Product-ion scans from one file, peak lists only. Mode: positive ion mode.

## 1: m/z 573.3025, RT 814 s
# MZ, rel. int.
177.1294, 162
205.1090, 162
207.1032, 262
277.1823, 89
404.2160, 134
417.1309, 120
437.0409, 87
437.2094, 131
497.1710, 134
503.2855, 148
573.2943, 232
573.3018, 452
573.3056, 460
573.3094, 999

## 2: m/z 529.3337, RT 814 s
# MZ, rel. int.
101.0613, 264
131.0313, 115
200.0663, 77
325.1754, 92
461.2693, 93
462.2506, 62
513.3145, 62
527.3871, 48
527.3944, 132
527.4053, 77
529.3304, 508
529.3378, 999

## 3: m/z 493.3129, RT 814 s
# MZ, rel. int.
127.0462, 54
407.1443, 34
453.1631, 40
493.3132, 256
493.3167, 999
493.3202, 836

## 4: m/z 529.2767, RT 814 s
# MZ, rel. int.
111.0426, 23
297.1075, 75
362.9472, 21
491.9698, 57
527.2456, 106
527.2601, 55
529.2759, 281
529.2795, 186
529.2832, 999

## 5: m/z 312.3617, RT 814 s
# MZ, rel. int.
102.0918, 96
312.3613, 440
312.3641, 999

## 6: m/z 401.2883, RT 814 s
# MZ, rel. int.
98.9877, 33
101.0962, 35
111.0809, 36
125.0715, 42
199.0751, 38
274.0525, 23
299.1648, 28
300.1688, 68
317.1498, 34
367.2833, 40
399.1107, 32
401.2857, 323
401.2888, 999
401.2920, 707

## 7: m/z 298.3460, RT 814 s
# MZ, rel. int.
186.2259, 781
280.2267, 981
280.2664, 999

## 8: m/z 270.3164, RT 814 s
# MZ, rel. int.
102.1301, 6
186.2216, 5
186.2238, 11
186.2259, 15
270.3165, 339
270.3191, 999

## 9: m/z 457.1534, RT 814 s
# MZ, rel. int.
127.0373, 315
135.0062, 183
206.8963, 211
252.8825, 272
344.9501, 36
457.1548, 999
457.1582, 748

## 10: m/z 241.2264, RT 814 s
# MZ, rel. int.
99.1041, 804
111.1159, 539
111.1226, 476
198.2177, 999
198.2243, 414
198.2266, 437
198.2310, 585
200.2050, 539
241.2291, 468

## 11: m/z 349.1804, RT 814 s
# MZ, rel. int.
96.9232, 91
107.9685, 131
161.0202, 105
170.9649, 105
184.8891, 66
214.9956, 101
249.0348, 94
262.9574, 110
280.9997, 147
281.9541, 108
282.0656, 91
307.1660, 101
349.1805, 469
349.1835, 999

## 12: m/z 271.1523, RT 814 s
# MZ, rel. int.
135.0044, 657
253.0434, 90
271.1538, 999

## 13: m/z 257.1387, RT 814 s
# MZ, rel. int.
99.0239, 169
120.9875, 112
131.0765, 137
199.0038, 167
238.0733, 247
257.1371, 608
257.1397, 999

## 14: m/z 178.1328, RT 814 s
# MZ, rel. int.
96.0539, 87
105.0719, 113
106.1047, 14
107.0771, 81
108.0835, 101
108.0851, 83
109.0781, 112
109.0797, 97
120.0819, 62
121.0745, 76
122.0868, 97
132.0844, 83
134.0842, 116
135.0925, 84
135.1054, 116
145.0521, 122
149.1092, 94
162.1130, 111
174.1096, 74
178.1319, 175
178.1340, 825
178.1361, 999

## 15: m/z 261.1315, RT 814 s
# MZ, rel. int.
260.1207, 36
261.0722, 24
261.1284, 193
261.1309, 357
261.1335, 999
261.1360, 252

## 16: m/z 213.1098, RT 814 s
# MZ, rel. int.
96.0462, 718
96.0570, 135
122.1043, 539
135.0925, 651
169.0898, 741
176.1234, 617
213.1090, 999

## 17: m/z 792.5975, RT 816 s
# MZ, rel. int.
128.1440, 93
129.1047, 34
130.1608, 999
131.1633, 111
790.6295, 146
790.6428, 57
792.5947, 48
792.6080, 46

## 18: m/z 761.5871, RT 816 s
# MZ, rel. int.
97.1038, 49
111.1192, 84
181.0480, 65
211.0952, 87
575.4302, 51
576.4428, 37
576.4466, 53
606.4398, 44
645.4775, 63
663.4835, 24
693.5638, 47
723.3842, 51
723.3927, 180
723.3970, 89
723.4012, 225
723.4055, 70
723.4097, 45
724.4046, 24
761.5837, 700
761.5881, 262
761.5924, 928
761.5968, 999

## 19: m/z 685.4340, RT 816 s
# MZ, rel. int.
213.1528, 27
625.5080, 6
685.4391, 999

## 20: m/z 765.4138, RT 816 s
# MZ, rel. int.
140.0841, 58
183.0972, 42
270.3087, 77
353.0210, 51
488.8693, 44
496.4630, 8
521.1528, 41
526.1830, 65
595.3340, 63
632.3879, 42
673.3747, 48
700.4058, 36
703.0724, 32
752.5181, 37
753.4938, 30
758.4731, 23
763.3597, 58
763.4164, 37
763.4645, 46
763.4907, 51
765.4219, 999

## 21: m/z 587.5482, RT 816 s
# MZ, rel. int.
119.0882, 107
128.1458, 100
130.1590, 331
578.6188, 54
585.5004, 37
587.5403, 332
587.5479, 999
587.5556, 704

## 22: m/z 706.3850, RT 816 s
# MZ, rel. int.
318.8462, 173
501.1642, 280
570.2751, 568
572.3563, 244
706.3823, 999
706.3950, 740

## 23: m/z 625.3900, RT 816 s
# MZ, rel. int.
98.0372, 47
105.0719, 72
111.0426, 66
112.0507, 85
127.0373, 62
186.0922, 28
371.1730, 43
491.2586, 50
498.2004, 69
513.2393, 38
611.3530, 56
623.3125, 44
623.3243, 43
623.3519, 47
623.4348, 57
625.3934, 999

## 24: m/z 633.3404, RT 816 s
# MZ, rel. int.
126.0738, 80
140.0823, 61
141.0565, 77
156.0738, 70
156.0777, 66
225.1290, 62
252.1392, 62
372.1052, 58
377.3054, 92
505.1945, 57
532.4800, 59
547.1291, 70
559.2941, 78
590.3897, 57
605.4245, 63
607.4091, 72
625.3381, 57
631.4227, 57
633.3341, 367
633.3381, 168
633.3420, 999
633.3460, 930

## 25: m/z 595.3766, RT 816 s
# MZ, rel. int.
101.0613, 340
101.0629, 468
145.1244, 234
147.0804, 310
173.1206, 310
174.1242, 340
273.1533, 259
289.2393, 310
353.1724, 332
408.0280, 191
465.2146, 42
531.3575, 183
531.3793, 55
533.3665, 191
562.0405, 285
578.4744, 323
591.4000, 280
592.4150, 204
593.3730, 204
595.3765, 204
595.3803, 999
595.3842, 786

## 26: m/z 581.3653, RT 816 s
# MZ, rel. int.
105.0347, 13
107.9685, 37
127.0409, 99
459.1606, 13
512.3375, 28
513.1069, 50
523.2039, 60
529.0869, 37
551.3473, 54
579.3261, 21
581.3590, 184
581.3628, 319
581.3666, 928
581.3704, 999

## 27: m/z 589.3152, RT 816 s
# MZ, rel. int.
98.0341, 75
98.0357, 101
101.0613, 121
112.0541, 92
127.0391, 94
142.0587, 90
142.0624, 70
142.0662, 148
216.9230, 65
385.2540, 80
422.1160, 55
458.1792, 73
475.2653, 97
543.2437, 75
553.1893, 80
587.2875, 79
587.3526, 92
589.3074, 272
589.3113, 154
589.3151, 999
589.3189, 592
589.3228, 297

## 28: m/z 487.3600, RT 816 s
# MZ, rel. int.
119.0520, 45
133.0888, 27
277.2191, 10
279.1617, 51
299.1648, 41
328.2116, 32
343.2294, 71
343.2352, 34
359.2118, 38
360.2158, 65
417.1825, 62
472.3415, 41
483.7778, 33
485.3780, 66
485.8412, 41
487.3540, 186
487.3575, 439
487.3610, 856
487.3645, 999

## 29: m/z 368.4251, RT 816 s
# MZ, rel. int.
215.2181, 72
368.4229, 329
368.4259, 620
368.4290, 999

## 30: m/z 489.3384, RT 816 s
# MZ, rel. int.
116.0724, 38
162.1331, 35
180.1497, 49
421.0193, 35
485.1135, 14
487.3226, 12
489.3376, 488
489.3411, 999
489.3446, 400

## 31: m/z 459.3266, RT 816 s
# MZ, rel. int.
355.2036, 98
361.9003, 19
371.1852, 75
372.2668, 190
373.2340, 96
399.2528, 92
428.2909, 162
457.3542, 64
459.3333, 999

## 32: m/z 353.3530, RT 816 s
# MZ, rel. int.
310.3481, 596
353.3565, 999

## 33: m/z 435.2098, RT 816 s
# MZ, rel. int.
115.0752, 486
116.0826, 156
121.0866, 215
219.0275, 192
221.0598, 106
232.1274, 85
321.0113, 68
321.1416, 324
321.1472, 999
321.3767, 80
322.1505, 80
323.1469, 133
357.2497, 139
390.2077, 200
395.0800, 106

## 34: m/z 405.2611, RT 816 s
# MZ, rel. int.
130.0220, 59
130.1608, 39
361.2963, 64
405.2620, 999

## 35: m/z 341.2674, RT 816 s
# MZ, rel. int.
109.0517, 161
201.0757, 17
241.2291, 109
341.2648, 176
341.2677, 999
341.2707, 264

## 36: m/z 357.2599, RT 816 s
# MZ, rel. int.
119.0848, 26
325.1498, 31
357.2587, 399
357.2616, 921
357.2646, 999

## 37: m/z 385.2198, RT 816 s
# MZ, rel. int.
103.9846, 147
117.0295, 206
139.0741, 215
155.0744, 153
173.1185, 178
173.1206, 250
177.1273, 169
231.0621, 250
233.0070, 222
233.0818, 172
323.0531, 122
383.2838, 178
385.2168, 871
385.2198, 418
385.2230, 999

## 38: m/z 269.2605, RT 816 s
# MZ, rel. int.
100.1135, 100
100.1151, 87
102.1269, 50
102.1285, 96
102.1301, 166
102.1317, 42
128.1458, 48
184.2172, 44
186.2216, 226
186.2238, 999
186.2259, 161
187.2279, 52
187.2344, 59
269.2601, 44
269.2627, 32

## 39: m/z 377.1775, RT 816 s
# MZ, rel. int.
107.9669, 61
116.0554, 59
132.9885, 19
154.9741, 73
175.0387, 29
184.9816, 50
211.0814, 29
215.9931, 65
241.0132, 19
243.9340, 39
377.1765, 494
377.1796, 999
377.1826, 432

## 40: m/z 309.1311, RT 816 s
# MZ, rel. int.
174.0158, 70
175.0367, 63
175.0387, 43
178.0897, 50
210.0770, 79
223.0945, 90
251.1240, 82
267.0631, 62
309.1272, 295
309.1299, 310
309.1327, 999
309.1355, 705

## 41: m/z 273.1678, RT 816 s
# MZ, rel. int.
114.9532, 35
213.1667, 50
271.1928, 41
273.1690, 722
273.1716, 999

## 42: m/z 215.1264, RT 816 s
# MZ, rel. int.
144.0603, 121
177.1294, 112
215.1230, 262
215.1277, 999

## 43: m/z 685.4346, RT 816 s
# MZ, rel. int.
200.2385, 322
587.5594, 342
683.6076, 217
685.4350, 999

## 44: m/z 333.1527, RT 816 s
# MZ, rel. int.
104.9942, 120
186.9404, 79
248.9600, 37
290.9700, 88
317.1132, 68
333.1485, 199
333.1514, 403
333.1543, 723
333.1571, 999

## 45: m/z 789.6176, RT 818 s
# MZ, rel. int.
103.0681, 107
128.1458, 241
130.1590, 327
130.1608, 92
130.1626, 524
169.0487, 43
197.0757, 79
271.2657, 94
353.3565, 61
485.3258, 30
587.5518, 73
588.5558, 30
687.6254, 79
719.6743, 100
787.6064, 81
789.6167, 274
789.6212, 567
789.6256, 999

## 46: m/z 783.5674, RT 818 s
# MZ, rel. int.
101.0724, 96
118.1210, 75
118.1262, 86
123.1210, 71
131.0747, 69
142.1246, 114
147.1225, 27
240.2459, 56
261.1182, 58
273.1089, 32
383.3210, 75
453.1699, 31
717.5350, 30
781.6086, 69
781.6307, 68
783.5670, 160
783.5714, 486
783.5759, 999

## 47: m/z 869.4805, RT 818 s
# MZ, rel. int.
200.1066, 59
216.9277, 128
320.8669, 70
360.8279, 18
699.2604, 86
716.4814, 59
733.4410, 77
736.3326, 167
803.5589, 40
855.6086, 95
867.2967, 61
867.4782, 47
867.5853, 59
869.4714, 396
869.4761, 283
869.4807, 454
869.4854, 526
869.4901, 999

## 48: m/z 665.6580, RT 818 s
# MZ, rel. int.
95.0868, 85
100.1151, 490
117.1407, 116
150.1395, 108
647.6434, 299
647.6514, 181
648.6612, 188
649.6517, 19
665.6589, 999
665.6671, 483

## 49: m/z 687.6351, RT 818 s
# MZ, rel. int.
109.1045, 51
622.5671, 52
684.2853, 24
685.4309, 236
685.4350, 224
685.4391, 682
685.4433, 254
685.5054, 27
687.6295, 172
687.6378, 416
687.6420, 999

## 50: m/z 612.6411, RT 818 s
# MZ, rel. int.
151.1267, 45
612.6392, 248
612.6470, 999

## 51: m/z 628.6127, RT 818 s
# MZ, rel. int.
593.5232, 40
628.6144, 999

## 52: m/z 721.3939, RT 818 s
# MZ, rel. int.
133.0943, 66
134.1080, 65
199.0974, 56
584.0750, 35
585.3054, 43
636.2884, 23
719.3903, 39
721.3837, 278
721.3922, 999

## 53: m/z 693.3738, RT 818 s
# MZ, rel. int.
98.0341, 854
155.0725, 376
199.0974, 594
645.3611, 319
648.1582, 999
651.1307, 753
691.4430, 449
691.4846, 782
693.3641, 405
693.3683, 304
693.3724, 811
693.3766, 970
693.3807, 941

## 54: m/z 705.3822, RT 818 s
# MZ, rel. int.
345.8693, 58
361.1582, 39
417.1632, 22
447.1215, 23
503.1614, 35
511.2007, 41
555.1609, 29
635.3480, 56
639.1736, 50
703.2401, 34
703.3699, 39
703.3784, 29
705.3747, 374
705.3789, 204
705.3831, 252
705.3873, 999
705.3915, 257

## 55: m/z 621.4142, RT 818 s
# MZ, rel. int.
119.0831, 294
121.0623, 403
125.0591, 487
147.0842, 630
161.0604, 814
163.0782, 580
175.1015, 613
233.1952, 470
278.2199, 529
453.1665, 571
512.1516, 235
555.3732, 336
586.3381, 227
603.3383, 453
603.4120, 714
604.4178, 487
605.4245, 538
619.3066, 479
619.4285, 588
619.4403, 999

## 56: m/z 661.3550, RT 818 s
# MZ, rel. int.
99.0443, 74
143.0133, 26
461.1844, 84
508.1825, 79
511.1972, 40
586.2501, 70
597.2596, 31
644.4742, 34
659.4112, 32
661.3483, 245
661.3604, 999

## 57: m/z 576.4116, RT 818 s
# MZ, rel. int.
121.0658, 275
121.0675, 129
121.0693, 126
125.0945, 151
133.0870, 247
149.1015, 89
209.1184, 115
255.1669, 121
277.2191, 174
359.1938, 170
425.1376, 135
447.2652, 228
447.2685, 97
453.1732, 112
559.3763, 159
559.3838, 374
559.3912, 149
576.4048, 185
576.4087, 289
576.4125, 611
576.4163, 999
576.4200, 741

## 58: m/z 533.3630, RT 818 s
# MZ, rel. int.
101.0692, 87
156.0797, 55
347.2579, 37
479.3010, 41
517.1741, 42
531.3174, 40
533.3629, 403
533.3665, 380
533.3702, 999

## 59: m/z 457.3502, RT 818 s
# MZ, rel. int.
102.1301, 160
168.0946, 139
200.2407, 164
291.0670, 86
316.1628, 149
371.2004, 76
421.2463, 147
455.1905, 199
457.3508, 999
457.3542, 500

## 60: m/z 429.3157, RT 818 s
# MZ, rel. int.
95.0360, 265
130.1644, 143
301.1497, 150
302.1432, 153
302.1790, 135
394.3046, 132
429.3152, 475
429.3185, 179
429.3217, 999

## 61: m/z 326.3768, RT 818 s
# MZ, rel. int.
326.3791, 948
326.3820, 999
326.4134, 49

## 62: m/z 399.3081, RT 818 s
# MZ, rel. int.
100.1182, 53
101.0978, 52
101.0994, 45
113.1003, 78
121.0866, 91
135.1035, 66
149.0976, 55
149.0996, 74
247.0910, 47
271.1538, 136
358.1523, 11
381.2570, 70
399.3096, 589
399.3128, 999

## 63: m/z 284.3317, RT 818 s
# MZ, rel. int.
284.2967, 132
284.2994, 40
284.3313, 174
284.3340, 999
284.3367, 464

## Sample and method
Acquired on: timsTOF fleX
Sample: method: timsTOF fleX; run type: blank
Study: TIMSCONVERT Raw Data LC-TIMS-MS/MS MALDI-TIMS-qTOF-DD MAALDI-TIMS-qTOF-IMS
Repository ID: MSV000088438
